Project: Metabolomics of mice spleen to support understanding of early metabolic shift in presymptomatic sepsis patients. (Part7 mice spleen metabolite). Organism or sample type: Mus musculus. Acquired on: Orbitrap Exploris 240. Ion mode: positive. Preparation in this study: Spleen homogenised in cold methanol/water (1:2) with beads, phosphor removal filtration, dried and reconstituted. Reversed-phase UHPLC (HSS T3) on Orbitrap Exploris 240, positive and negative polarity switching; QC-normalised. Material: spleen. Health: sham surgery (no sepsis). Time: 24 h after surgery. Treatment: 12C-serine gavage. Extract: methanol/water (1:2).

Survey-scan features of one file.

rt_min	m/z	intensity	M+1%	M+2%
2.96	215.648	5.8e5	17	-
3.00	262.140	1.9e6	11	1
3.00	262.176	1.3e6	12	1
3.00	187.108	5.0e5	8	-
3.02	319.140	4.6e5	17	-
3.05	80.049	4.9e5	-	-
3.06	72.081	1.0e6	6	-
3.08	72.081	1.4e6	4	-
3.08	276.119	3.1e5	10	-
3.10	349.208	2.3e6	15	2
3.10	204.087	6.1e5	10	-
3.13	173.092	3.8e5	7	-
3.17	212.113	3.0e5	9	-
3.18	275.135	4.3e5	13	-
3.23	290.171	1.1e6	12	2
3.28	117.959	1.7e6	-	-
3.28	221.113	1.0e6	-	-
3.28	118.086	8.8e5	-	-
3.28	203.103	5.3e5	10	-
3.29	191.103	2.4e6	8	1
3.29	330.693	4.6e5	29	-
3.30	69.045	4.2e5	-	-
3.34	278.117	6.9e5	10	4
3.35	118.086	8.7e5	-	-
3.35	266.075	5.1e5	8	-
3.35	73.969	3.6e5	-	-
3.37	251.106	6.2e5	10	4
3.40	69.045	4.0e5	-	-
3.48	246.145	1.0e6	12	-
3.49	304.161	1.8e6	11	-
3.52	201.087	7.2e5	9	-
3.53	72.081	1.4e6	4	-
3.53	152.057	4.4e5	6	-
3.54	205.118	9.9e5	9	-
3.59	118.086	8.6e5	-	-
3.60	221.113	2.6e6	4	-
3.60	203.103	4.6e5	10	-
3.64	89.964	7.8e5	-	-
3.68	136.062	4.3e5	5	-
3.68	248.124	3.5e5	11	-
3.74	186.058	3.1e5	9	-
3.77	246.145	2.9e6	11	1
3.78	86.096	1.3e6	-	-
3.81	69.070	3.8e5	5	-
3.83	133.105	8.2e5	5	-
3.83	232.027	5.5e5	8	10
3.85	116.107	1.1e6	6	-
3.93	89.964	7.9e5	-	-
3.93	135.969	4.0e5	-	-
3.99	118.086	1.2e6	-	-
4.00	296.124	3.2e5	12	-
4.01	141.158	8.4e5	-	-
4.01	104.071	3.0e5	7	-
4.02	189.123	3.2e6	9	-
4.02	118.086	1.4e6	-	-
4.02	242.089	3.7e5	7	10
4.02	143.118	3.1e5	10	-
4.03	191.103	2.6e6	7	1
4.03	141.158	1.2e6	-	-
4.03	95.153	6.1e5	6	-
4.03	104.071	4.2e5	5	-
4.07	260.172	1.7e6	10	-
4.07	273.101	3.6e5	10	4
4.11	150.055	5.3e5	9	-
4.11	168.066	5.1e5	9	-
4.12	69.045	4.5e5	-	-
4.13	219.098	5.7e5	10	-
4.17	161.092	4.1e5	-	-
4.18	232.027	1.7e6	6	9
4.18	448.210	1.3e6	19	5
4.18	317.116	1.0e6	15	25
4.18	345.224	6.8e5	15	-
4.18	763.311	5.3e5	68	26
4.18	894.406	4.6e5	45	20
4.19	447.202	9.9e5	-	-
4.19	578.297	6.7e5	29	-
4.19	363.121	6.0e5	17	-
4.19	474.666	3.8e5	82	-
4.19	502.130	3.3e5	56	-
4.19	633.224	3.0e5	26	20
4.21	221.095	8.0e5	8	6
4.21	264.138	3.3e5	-	-
4.22	237.090	7.7e5	9	-
4.23	222.112	2.0e6	13	-
4.23	143.081	1.2e6	-	-
4.23	423.233	7.0e5	41	-
4.23	89.964	4.2e5	-	-
4.25	219.134	2.7e6	10	-
4.25	268.140	8.5e5	12	-
4.25	484.324	5.3e5	96	-
4.25	138.043	4.5e5	12	-
4.28	273.084	2.7e6	9	-
4.28	295.066	1.9e6	11	-
4.28	411.898	1.5e6	67	-
4.28	138.043	8.3e5	7	-
4.28	617.344	8.0e5	62	-
4.28	175.002	5.4e5	-	-
4.28	132.066	4.6e5	-	-
4.28	236.971	3.7e5	-	-
4.29	80.049	2.5e6	6	-
4.29	295.187	1.5e6	33	-
4.29	357.893	9.8e5	59	-
4.29	589.367	3.6e5	-	-
4.30	219.098	1.4e6	-	-
4.30	90.055	9.5e5	-	-
4.30	215.103	7.0e5	-	-
4.30	254.111	3.5e5	-	-
4.31	400.579	1.9e6	65	-
4.31	441.626	8.4e5	81	-
4.31	353.221	4.4e5	47	-
4.31	335.006	3.2e5	-	-
4.32	86.096	1.1e6	-	-
4.32	395.907	9.2e5	59	-
4.32	409.677	5.2e5	29	-
4.32	193.064	3.3e5	-	-
4.33	641.414	9.3e5	103	-
4.33	481.312	5.4e5	-	-
4.33	481.563	5.3e5	-	-
4.33	463.233	4.9e5	-	-
4.34	310.151	1.1e6	32	-
4.34	631.410	9.0e5	107	-
4.34	474.060	7.3e5	-	-
4.34	473.810	5.6e5	58	-
4.34	550.689	5.5e5	97	-
4.36	417.209	1.1e6	40	-
4.36	345.250	6.5e5	-	-
4.36	319.140	5.5e5	-	-
4.36	167.091	5.1e5	-	-
4.36	189.073	4.2e5	-	-
4.36	498.322	4.2e5	56	-
4.37	397.256	1.5e6	-	-
4.37	199.131	8.1e5	-	-
4.37	190.618	7.5e5	-	-
4.37	146.118	4.2e5	-	-
4.37	586.881	3.4e5	71	-
4.37	587.131	3.1e5	43	-
4.37	287.189	3.1e5	-	-
4.38	152.107	5.7e5	12	-
4.38	629.798	4.3e5	-	-
4.38	262.128	3.8e5	-	-
4.38	364.137	3.3e5	-	-
4.38	251.166	3.3e5	-	-
4.39	453.173	2.5e6	21	-
4.39	317.218	1.0e6	14	-
4.39	246.145	1.0e6	-	-
4.39	250.080	9.3e5	8	-
4.39	288.167	8.8e5	10	-
4.39	477.170	8.8e5	-	-
4.39	619.146	7.9e5	-	-
4.39	247.075	7.7e5	-	-
4.39	619.397	6.8e5	-	-
4.39	226.082	6.1e5	9	-
4.39	445.720	5.8e5	-	-
4.39	491.192	5.8e5	-	-
4.39	618.896	5.4e5	18	-
4.39	495.518	4.5e5	-	-
4.40	86.096	2.8e6	6	-
4.40	347.229	1.6e6	-	-
4.40	274.187	8.7e5	-	-
4.40	403.230	7.4e5	-	-
4.40	329.722	6.4e5	-	-
4.40	201.123	4.7e5	-	-
4.40	286.083	4.6e5	-	-
4.40	444.209	4.2e5	-	-
4.40	222.656	3.5e5	-	-
4.40	495.719	3.1e5	-	-
4.41	217.118	3.2e6	10	-
4.41	136.076	3.0e6	8	-
4.41	507.991	1.4e6	89	-
4.41	269.113	1.0e6	-	-
4.41	123.044	8.8e5	-	-
4.41	252.150	7.6e5	-	-
4.41	147.044	6.5e5	-	-
4.41	302.219	6.2e5	-	-
4.41	282.006	5.5e5	-	-
4.41	119.049	4.7e5	-	-
4.42	272.124	1.3e6	-	-
4.42	584.294	9.4e5	32	-
4.42	271.140	8.3e5	-	-
4.42	331.234	4.4e5	-	-
4.42	451.264	3.8e5	-	-
4.42	223.075	3.3e5	-	-
4.42	388.256	3.1e5	-	-
4.43	315.194	2.6e6	46	-
4.43	383.204	2.3e6	18	-
4.43	187.108	2.2e6	9	-
4.43	587.123	1.2e6	-	-
4.43	134.081	9.9e5	-	-
4.43	227.102	5.1e5	-	-
4.43	782.495	4.8e5	-	-
4.43	361.245	4.6e5	-	-
4.43	602.843	4.4e5	-	-
4.43	279.677	4.0e5	-	-
4.43	587.624	4.0e5	-	-
4.43	402.232	3.8e5	-	-
4.43	144.066	3.6e5	-	-
4.45	80.049	1.6e6	-	-
4.45	258.181	1.5e6	12	-
4.45	117.959	1.3e6	-	-
4.45	233.113	1.2e6	-	-
4.45	590.369	1.1e6	57	-
4.45	158.154	1.0e6	-	-
4.45	586.872	8.9e5	105	-
4.45	393.916	8.8e5	61	-
4.45	491.905	8.7e5	63	-
4.45	469.900	6.1e5	-	-
4.45	469.699	5.5e5	-	-
4.45	737.353	4.0e5	-	-
4.45	470.100	4.0e5	-	-
4.45	629.791	3.3e5	-	-
4.45	159.076	3.1e5	-	-
4.45	388.231	3.0e5	-	-
4.46	328.169	2.6e6	35	-
4.46	104.053	2.1e6	-	-
4.46	345.225	1.8e6	-	-
4.46	219.098	1.8e6	-	-
4.46	310.522	1.2e6	51	-
4.46	465.280	7.6e5	-	-
4.46	655.331	3.9e5	-	-
4.46	619.384	3.2e5	-	-
4.46	201.087	3.0e5	-	-
4.47	331.209	9.6e5	-	-
4.47	276.119	7.2e5	-	-
4.47	430.241	4.5e5	-	-
4.47	614.395	3.9e5	-	-
4.47	614.252	3.8e5	-	-
4.48	204.087	1.3e6	-	-
4.48	236.113	1.0e6	-	-
4.48	186.076	5.0e5	-	-
4.49	404.250	1.4e6	-	-
4.49	260.197	9.0e5	12	-
4.49	152.057	4.3e5	-	-
4.49	457.277	3.7e5	-	-
4.49	675.223	3.1e5	-	-
4.50	613.159	1.3e6	-	-
4.50	356.193	7.0e5	-	-
4.50	633.389	3.0e5	-	-
4.51	307.083	3.0e6	21	-
4.51	279.101	2.9e6	-	-
4.51	249.108	1.9e6	-	-
4.51	213.123	1.7e6	12	-
4.51	274.187	1.4e6	-	-
4.51	331.234	6.8e5	-	-
4.51	445.255	3.7e5	-	-
4.52	282.120	2.2e6	-	-
4.52	478.604	1.6e6	71	-
4.52	355.544	8.3e5	53	-
4.52	388.292	4.4e5	-	-
4.52	289.150	4.4e5	-	-
4.52	707.909	3.4e5	-	-
4.54	213.134	6.1e5	-	-
4.54	649.084	6.1e5	-	-
4.54	649.001	6.0e5	-	-
4.54	375.224	5.7e5	-	-
4.54	649.167	5.6e5	-	-
4.54	708.000	5.0e5	-	-
4.54	261.144	4.9e5	-	-
4.54	599.232	4.5e5	-	-
4.54	648.918	4.0e5	125	-
4.54	599.309	3.5e5	-	-
4.54	708.091	3.4e5	-	-
4.54	649.334	3.4e5	-	-
4.54	708.182	3.2e5	-	-
4.54	599.387	3.1e5	-	-
4.55	247.129	2.7e6	-	-
4.55	458.236	2.1e6	21	-
4.55	659.839	5.6e5	-	-
4.55	659.755	4.5e5	-	-
4.55	659.673	4.5e5	77	-
4.55	389.240	4.2e5	-	-
4.55	480.285	4.0e5	-	-
4.55	609.006	3.7e5	-	-
4.55	659.589	3.5e5	105	-
4.55	609.083	3.5e5	-	-
4.55	719.733	3.0e5	-	-
4.56	187.108	2.9e6	-	-
4.56	288.155	1.7e6	14	-
4.56	244.129	7.0e5	-	-
4.56	245.113	6.4e5	-	-
4.56	319.161	4.6e5	-	-
4.56	609.160	3.6e5	-	-
4.57	468.600	1.3e6	85	-
4.57	208.653	7.1e5	-	-
4.57	290.171	6.3e5	-	-
4.57	416.298	3.7e5	-	-
4.57	563.016	3.2e5	-	-
4.58	290.135	1.2e6	-	-
4.58	619.876	6.6e5	-	-
4.58	627.735	4.6e5	-	-
4.58	684.710	3.9e5	-	-
4.58	619.625	3.9e5	116	-
4.58	638.492	3.6e5	-	-
4.58	627.651	3.3e5	-	-
4.58	674.180	3.2e5	-	-
4.58	638.323	3.0e5	-	-
4.59	408.190	2.6e6	44	-
4.59	310.140	2.0e6	13	-
4.59	229.118	1.5e6	-	-
4.59	297.108	1.4e6	-	-
4.59	197.090	1.2e6	-	-
4.59	346.172	1.2e6	-	-
4.59	407.685	8.7e5	-	-
4.59	143.082	8.7e5	-	-
4.59	272.124	7.2e5	-	-
4.59	347.229	6.3e5	-	-
4.59	282.143	4.3e5	-	-
4.59	115.087	4.2e5	-	-
4.59	284.122	4.2e5	-	-
4.59	657.819	3.5e5	-	-
4.60	283.129	2.0e6	-	-
4.60	86.096	1.4e6	-	-
4.60	249.108	8.6e5	-	-
4.60	388.255	6.8e5	-	-
4.60	461.272	6.2e5	-	-
4.60	345.002	3.9e5	-	-
4.60	215.139	3.7e5	-	-
4.61	245.077	2.9e6	-	-
4.61	112.051	8.8e5	-	-
4.61	540.986	6.6e5	87	-
4.61	338.075	6.4e5	-	-
4.61	468.220	4.4e5	-	-
4.61	243.077	3.3e5	-	-
4.61	683.164	3.1e5	-	-
4.62	277.103	2.3e6	-	-
4.62	90.055	1.2e6	-	-
4.62	150.058	1.0e6	-	-
4.62	219.097	7.2e5	-	-
4.62	241.080	5.1e5	-	-
4.62	130.050	4.1e5	-	-
4.62	286.685	3.9e5	-	-
4.62	379.711	3.6e5	-	-
4.62	546.324	3.3e5	-	-
4.64	222.656	6.8e5	-	-
4.64	331.234	6.7e5	-	-
4.64	258.174	3.0e5	-	-
4.65	278.117	3.0e6	-	-
4.65	214.119	3.0e6	-	-
4.65	215.103	2.7e6	-	-
4.65	332.076	1.7e6	-	-
4.65	296.172	1.0e6	-	-
4.65	286.187	7.1e5	-	-
4.65	630.196	6.4e5	-	-
4.65	260.106	5.7e5	-	-
4.65	261.090	5.6e5	-	-
4.65	334.191	4.3e5	-	-
4.65	629.795	3.9e5	-	-
4.66	787.243	4.6e5	-	-
4.66	629.995	4.6e5	-	-
4.66	630.397	3.9e5	-	-
4.66	787.493	3.9e5	-	-
4.66	248.653	3.5e5	-	-
4.67	506.955	1.8e6	68	-
4.67	624.394	1.3e6	33	9
4.67	373.256	9.0e5	-	-
4.67	304.150	5.1e5	-	-
4.67	667.409	3.9e5	-	-
4.67	667.207	3.2e5	-	-
4.68	235.129	1.9e6	-	-
4.68	697.957	5.6e5	-	-
4.68	837.346	4.5e5	-	-
4.68	598.392	4.3e5	-	-
4.68	375.235	4.3e5	-	-
4.68	282.142	4.0e5	-	-
4.68	697.789	3.7e5	134	-
4.68	598.249	3.2e5	-	-
4.68	698.291	3.1e5	-	-
4.69	299.658	2.9e6	-	-
4.69	767.908	1.4e6	77	-
4.69	204.087	7.1e5	-	-
4.69	593.173	4.1e5	-	-
4.69	317.182	3.8e5	-	-
4.69	236.113	3.8e5	-	-
4.70	335.177	1.7e6	-	-
4.70	265.085	1.3e6	-	-
4.70	406.220	1.0e6	-	-
4.70	222.656	7.3e5	-	-
4.70	303.166	4.8e5	-	-
4.70	203.613	4.8e5	-	-
4.70	592.973	4.8e5	-	-
4.70	604.577	3.9e5	-	-
4.70	604.377	3.1e5	-	-
4.71	124.052	4.5e5	-	-
4.72	795.447	1.9e6	84	-
4.72	695.824	1.2e6	-	-
4.72	642.151	9.3e5	-	-
4.72	568.976	8.2e5	-	-
4.72	642.333	8.2e5	-	-
4.72	359.240	7.7e5	-	-
4.72	654.067	6.7e5	-	-
4.72	398.228	6.2e5	-	-
4.72	579.854	6.1e5	72	-
4.72	784.627	5.8e5	-	-
4.72	642.425	5.5e5	-	-
4.72	642.060	5.5e5	-	-
4.72	695.422	5.0e5	-	-
4.72	696.225	4.6e5	-	-
4.72	90.055	4.3e5	-	-
4.72	641.968	3.6e5	-	-
4.72	398.478	3.6e5	-	-
4.72	630.992	3.3e5	-	-
